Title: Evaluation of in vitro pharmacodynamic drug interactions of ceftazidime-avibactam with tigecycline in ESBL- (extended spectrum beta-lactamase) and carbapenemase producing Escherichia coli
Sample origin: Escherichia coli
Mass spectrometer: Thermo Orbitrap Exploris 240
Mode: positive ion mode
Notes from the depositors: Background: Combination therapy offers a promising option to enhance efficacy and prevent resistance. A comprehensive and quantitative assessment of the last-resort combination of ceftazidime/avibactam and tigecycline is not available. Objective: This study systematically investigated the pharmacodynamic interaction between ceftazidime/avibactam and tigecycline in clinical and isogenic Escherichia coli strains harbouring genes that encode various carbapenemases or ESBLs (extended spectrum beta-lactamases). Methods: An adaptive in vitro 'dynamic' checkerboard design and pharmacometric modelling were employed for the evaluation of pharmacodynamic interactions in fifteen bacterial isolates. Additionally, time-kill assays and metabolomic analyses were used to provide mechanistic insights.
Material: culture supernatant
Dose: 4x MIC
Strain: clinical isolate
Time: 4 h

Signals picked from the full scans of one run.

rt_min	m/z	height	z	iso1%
1.21	212.139	4.8e4	-	-
1.21	89.042	3.3e4	-	-
1.23	321.180	4.6e4	-	-
1.23	798.262	3.4e4	-	-
1.23	134.106	3.3e4	-	-
1.26	102.091	3.4e4	-	-
1.26	285.217	3.1e4	-	-
1.26	313.176	3.0e4	-	-
1.27	98.060	2.0e5	-	-
1.27	212.111	4.6e4	-	-
1.27	126.101	3.0e4	-	-
1.29	104.070	1.1e6	-	-
1.29	183.092	3.2e5	-	-
1.29	110.059	4.0e4	-	-
1.29	273.127	3.6e4	-	-
1.29	95.060	3.5e4	-	-
1.29	582.593	3.4e4	-	-
1.31	74.060	6.7e5	-	-
1.31	76.039	4.3e5	-	-
1.31	84.044	2.4e5	-	-
1.31	228.417	7.8e4	-	-
1.31	94.065	4.4e4	-	-
1.31	344.217	3.8e4	-	-
1.31	326.378	3.7e4	-	-
1.31	527.849	3.3e4	-	-
1.32	151.096	8.8e4	-	-
1.32	390.202	5.2e4	-	-
1.32	265.116	4.1e4	-	-
1.32	376.190	3.7e4	-	-
1.32	288.192	3.2e4	-	-
1.32	188.070	2.9e4	-	-
1.34	98.060	2.2e5	-	-
1.34	279.131	1.2e5	-	-
1.34	295.105	6.4e4	-	-
1.34	233.095	6.1e4	-	-
1.34	496.339	6.1e4	-	-
1.34	200.111	5.5e4	-	-
1.34	229.100	4.4e4	-	-
1.34	292.137	4.4e4	-	-
1.34	266.105	4.1e4	-	-
